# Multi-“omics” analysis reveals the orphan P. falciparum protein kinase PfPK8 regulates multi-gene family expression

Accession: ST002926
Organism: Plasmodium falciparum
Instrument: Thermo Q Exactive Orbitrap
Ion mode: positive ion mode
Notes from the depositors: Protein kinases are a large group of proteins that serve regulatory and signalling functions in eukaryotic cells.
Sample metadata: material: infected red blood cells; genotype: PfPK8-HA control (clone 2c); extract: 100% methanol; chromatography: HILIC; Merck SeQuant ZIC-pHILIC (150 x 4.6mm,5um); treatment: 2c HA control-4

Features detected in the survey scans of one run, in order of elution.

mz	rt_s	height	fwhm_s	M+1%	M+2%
257.124	681	2.1e5	23	-	-
471.219	681	2.0e5	13	-	-
100.112	681	1.8e5	6	-	-
302.565	681	1.5e5	10	-	-
132.965	681	1.3e5	4	-	-
340.328	681	1.1e5	10	-	-
337.679	682	1.1e6	15	46	-
581.341	682	2.4e5	13	35	-
209.090	682	1.6e5	15	-	-
217.153	682	1.2e5	9	-	-
393.198	682	1.1e5	11	-	-
339.754	683	1.4e5	7	-	-
286.310	683	1.4e5	35	-	-
269.054	683	1.2e5	10	-	-
763.600	683	1.2e5	3	-	-
300.706	683	1.1e5	25	-	-
187.094	684	6.7e5	15	-	-
189.113	684	4.2e5	16	-	-
399.235	684	3.3e5	13	40	-
253.079	684	2.8e5	13	-	-
516.239	684	1.4e5	4	-	-
266.150	684	1.2e5	9	-	-
613.418	684	1.1e5	11	-	-
439.215	684	1.1e5	4	-	-
261.108	685	2.3e5	12	-	-
294.207	685	1.2e5	7	-	-
187.126	686	1.1e6	14	23	-
262.103	686	6.5e5	14	15	-
355.173	686	6.4e5	13	-	-
377.154	686	3.2e5	13	-	-
100.112	686	2.4e5	19	-	-
428.206	686	2.0e5	15	-	-
284.085	686	1.7e5	9	-	-
307.213	686	1.5e5	24	-	-
299.064	686	1.3e5	11	-	-
132.965	686	1.2e5	4	-	-
283.090	687	3.0e5	16	-	-
507.242	687	1.1e5	6	-	-
393.128	688	1.8e5	13	-	-
348.755	689	1.2e5	21	-	-
277.731	690	1.5e5	11	-	-
655.344	691	5.7e5	22	40	-
378.212	691	1.8e5	98	-	-
172.040	691	1.6e5	9	-	-
133.032	692	9.9e5	11	-	-
227.079	692	9.5e5	15	-	-
223.096	692	4.2e5	198	-	-
340.225	692	4.2e5	32	-	-
213.123	692	3.1e5	33	-	-
104.053	692	2.9e5	10	-	-
133.072	692	2.5e5	50	-	-
130.966	692	2.4e5	5	-	-
212.078	692	2.2e5	7	-	-
146.165	692	2.2e5	48	-	-
115.075	692	2.0e5	61	-	-
536.211	692	1.5e5	11	-	-
225.160	692	1.3e5	11	-	-
129.074	692	1.1e5	5	-	-
155.107	692	1.1e5	7	-	-
206.101	693	1.1e6	15	-	-
177.087	693	1.1e6	16	9	-
199.069	693	3.8e5	17	-	-
526.874	694	1.6e5	11	-	-
468.207	694	1.2e5	17	-	-
215.043	695	1.6e5	15	-	-
127.072	695	1.3e5	12	-	-
416.185	695	1.2e5	12	-	-
243.053	696	8.7e5	14	13	-
289.158	696	4.6e5	23	-	-
250.051	696	4.0e5	73	-	-
409.187	696	3.7e5	11	25	-
511.761	696	3.1e5	16	69	-
446.224	696	3.0e5	15	-	-
302.565	696	2.2e5	8	61	-
313.249	696	2.0e5	28	-	-
226.144	696	1.5e5	22	-	-
348.170	696	1.2e5	12	-	-
249.061	697	1.9e5	15	-	-
340.192	697	1.1e5	23	-	-
228.083	698	1.2e5	14	-	-
454.849	698	1.2e5	9	-	-
224.128	699	3.4e5	78	-	-
173.042	699	2.1e5	18	-	-
340.203	699	1.8e5	10	-	-
289.660	700	1.5e5	14	-	-
366.133	700	1.4e5	15	-	-
577.309	700	1.1e5	18	-	-
218.113	701	4.8e5	15	-	-
168.087	701	4.3e5	14	-	-
322.187	701	1.2e5	15	-	-
498.231	702	2.2e5	18	31	-
277.083	704	2.1e5	17	-	-
212.068	705	1.4e5	15	-	-
293.057	705	1.2e5	17	-	-
458.704	706	1.5e5	12	-	-
579.785	706	1.3e5	11	-	-
916.401	706	1.2e5	11	47	-
429.193	707	2.6e5	14	-	-
537.788	707	1.5e5	11	66	-
447.714	708	5.5e5	11	39	-
